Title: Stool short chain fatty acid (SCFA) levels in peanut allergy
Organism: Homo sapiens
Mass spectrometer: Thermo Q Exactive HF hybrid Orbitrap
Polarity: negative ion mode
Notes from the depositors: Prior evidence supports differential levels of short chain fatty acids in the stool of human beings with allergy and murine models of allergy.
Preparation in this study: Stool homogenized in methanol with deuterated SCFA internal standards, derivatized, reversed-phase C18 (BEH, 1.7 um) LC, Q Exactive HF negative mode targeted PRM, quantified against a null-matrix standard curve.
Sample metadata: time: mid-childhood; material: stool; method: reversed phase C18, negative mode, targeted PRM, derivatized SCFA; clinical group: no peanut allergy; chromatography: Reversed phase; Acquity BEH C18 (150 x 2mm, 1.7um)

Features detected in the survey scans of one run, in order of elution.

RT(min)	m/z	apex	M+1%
5.67	265.8510	1.1e4	-
5.68	331.1162	1.7e4	-
5.68	245.1155	1.6e4	-
5.68	244.0949	1.6e4	-
5.68	342.1320	1.6e4	-
5.68	258.1108	1.6e4	-
5.68	243.0734	1.6e4	-
5.68	281.1156	1.4e4	-
5.68	156.8942	1.4e4	-
5.68	176.0934	1.4e4	-
5.68	196.0358	1.3e4	-
5.68	292.8725	1.3e4	-
5.68	339.1324	1.2e4	-
5.68	198.9967	1.2e4	-
5.68	248.0288	2.2e4	-
5.68	303.0848	1.7e4	-
5.68	167.0646	1.5e4	-
5.68	268.1053	1.5e4	-
5.68	267.1101	1.5e4	-
5.68	230.0781	1.4e4	-
5.68	221.0789	1.4e4	-
5.68	299.1263	1.3e4	-
5.68	163.0696	1.3e4	-
5.68	304.1052	1.3e4	-
5.68	189.9232	1.1e4	-
5.69	189.0889	1.4e4	-
5.69	306.9192	1.2e4	-
5.69	330.1321	1.3e4	-
5.70	163.0257	1.7e4	-
5.70	161.0558	1.6e4	-
5.70	245.0680	1.3e4	-
5.70	206.0758	1.3e4	-
5.70	251.0897	1.3e4	-
5.71	216.0177	1.9e4	-
5.71	209.9349	1.5e4	-
5.71	344.1113	1.3e4	-
5.71	237.8878	1.3e4	-
5.71	291.8837	1.1e4	-
5.71	247.9236	2.0e4	-
5.71	152.0013	1.1e4	-
5.72	360.1054	1.5e4	-
5.72	205.0839	1.2e4	-
5.72	314.0999	3.4e4	-
5.72	229.9369	1.5e4	-
5.72	192.0601	1.4e4	-
5.72	172.0717	1.4e4	-
5.72	172.8671	1.1e4	-
5.72	252.9163	1.1e4	-
5.73	253.0659	3.0e4	-
5.73	241.8919	2.3e4	-
5.73	236.0674	2.0e4	-
5.73	304.1052	1.6e4	-
5.73	160.8918	1.6e4	-
5.73	200.9647	1.4e4	-
5.73	194.0929	1.4e4	-
5.73	160.0700	1.3e4	-
5.73	294.8702	1.3e4	-
5.73	210.9400	1.2e4	-
5.73	277.0093	1.1e4	-
5.73	331.9325	1.3e4	-
5.73	171.9331	1.2e4	-
5.73	209.0813	2.6e4	-
5.73	320.0500	2.5e4	-
5.73	265.8899	2.1e4	-
5.74	306.1209	1.3e4	-
5.74	200.0227	1.1e4	-
5.74	202.9284	1.3e4	-
5.74	174.9964	1.2e4	-
5.74	198.9967	1.1e4	-
5.74	283.1056	1.1e4	-
5.74	215.0337	1.1e4	-
5.75	199.0834	1.1e4	-
5.75	329.1368	2.0e4	-
5.75	254.9169	1.3e4	-
5.76	286.0947	1.0e4	-
5.76	210.0628	1.2e4	-
5.76	194.0452	1.1e4	-
5.77	296.1000	1.4e4	-
5.77	280.0953	1.4e4	-
5.77	156.0769	1.2e4	-
5.77	332.1114	1.3e4	-
5.77	164.8353	1.2e4	-
5.79	212.9824	1.6e4	-
5.79	239.0683	1.5e4	-
5.79	313.1056	1.4e4	-
5.79	261.0993	1.4e4	-
5.79	331.1162	1.4e4	-
5.79	303.0847	1.2e4	-
5.80	252.9033	1.4e4	-
5.80	267.1101	1.4e4	-
5.80	162.0493	1.3e4	-
5.80	199.9207	1.3e4	-
5.80	181.0514	1.3e4	-
5.80	178.0808	1.2e4	-
5.80	197.1233	2.5e4	-
5.80	230.0780	1.5e4	-
5.80	299.1262	1.4e4	-
5.81	174.9142	1.2e4	-
5.81	294.0846	1.4e4	-
5.81	244.0949	1.2e4	-
5.82	275.1264	1.4e4	-
5.82	209.9263	1.2e4	-
5.82	232.9443	2.2e4	-
5.82	270.1257	2.8e4	-
5.82	233.1042	2.5e4	-
5.82	270.1110	2.1e4	-
5.82	220.0724	2.1e4	-
5.82	161.0348	2.1e4	-
5.82	163.0697	1.9e4	-
5.82	274.1060	1.9e4	-
5.82	188.0823	1.9e4	-
5.82	287.1263	1.9e4	-
5.82	245.0679	1.8e4	-
5.82	249.0629	1.8e4	-
5.82	172.0715	1.7e4	-
5.82	272.0902	1.7e4	-
5.82	242.0785	1.7e4	-
5.82	151.0696	1.7e4	-
5.82	330.1322	1.6e4	-
5.82	238.0732	1.5e4	-
5.82	340.1162	1.5e4	-
5.82	194.0758	1.4e4	-
5.82	190.8877	1.4e4	-
5.82	254.0785	1.2e4	-
5.83	310.1060	2.1e4	-
5.83	163.0257	2.0e4	-
5.83	224.0938	1.8e4	-
5.83	268.1053	1.6e4	-
5.83	154.8975	1.6e4	-
5.83	203.0761	1.5e4	-
5.83	292.8723	1.3e4	-
5.84	150.9459	2.5e4	-
5.84	189.9232	1.5e4	-
5.84	243.9468	1.4e4	-
5.84	182.9209	2.9e4	-
5.84	226.9945	2.1e4	-
5.84	159.9809	2.1e4	-
5.84	245.1155	1.6e4	-
5.84	163.0270	1.4e4	-
5.84	174.9964	1.2e4	-
5.85	219.0996	2.1e4	-
5.85	182.8993	1.8e4	-
5.85	212.9824	1.6e4	-
5.85	332.1114	1.5e4	-
5.85	164.8352	2.6e4	-
5.85	229.0575	1.9e4	-
5.85	220.1464	1.4e4	-
5.85	151.0696	1.4e4	-
5.86	294.8702	1.9e4	-
5.86	267.0740	1.5e4	-
5.86	210.0627	1.2e4	-
5.86	201.8014	2.4e4	-
5.86	199.0756	2.4e4	-
5.86	213.0705	2.4e4	-
5.87	173.0825	4.6e4	-
5.87	186.0419	2.7e4	-
5.87	204.0773	2.3e4	-
5.87	246.0632	2.1e4	-
5.87	234.0620	1.9e4	-
5.87	254.0894	1.9e4	-
5.87	239.0683	1.7e4	-
5.87	162.0493	1.7e4	-
5.87	194.0930	1.5e4	-
5.87	240.0736	1.3e4	-
5.87	182.0880	3.1e4	-
5.87	251.9952	2.1e4	-
5.87	328.9038	2.0e4	-
5.87	291.0849	2.0e4	-
5.87	187.0386	1.8e4	-
5.87	268.8797	1.7e4	-
5.87	248.8998	1.7e4	-
5.87	309.8702	1.6e4	-
5.87	175.0267	1.4e4	-
5.88	154.0692	3.7e4	-
5.88	293.9667	3.6e4	-
5.88	286.0874	2.3e4	-
5.88	431.1360	2.3e4	-
5.88	300.9022	2.2e4	-
5.88	229.1019	2.0e4	-
5.88	395.1592	4.5e4	-
5.88	257.0527	4.2e4	-
5.88	343.0064	3.2e4	-
5.88	282.0924	2.7e4	-
5.88	300.9966	2.6e4	-
5.88	293.9821	2.4e4	-
5.88	331.9698	2.3e4	-
5.88	227.7933	2.2e4	-
5.88	209.9350	2.1e4	-
5.88	228.9632	2.0e4	-
5.88	203.8436	1.8e4	-
5.88	174.9141	1.4e4	-
5.89	392.1407	3.0e4	-
5.89	406.9672	2.7e4	-
5.89	234.0493	2.6e4	-
5.89	295.9643	2.6e4	-
5.89	208.9312	2.4e4	-
5.89	318.9220	2.3e4	-
5.89	311.0689	2.1e4	-
5.89	450.0716	1.9e4	-
5.89	338.0042	1.9e4	-
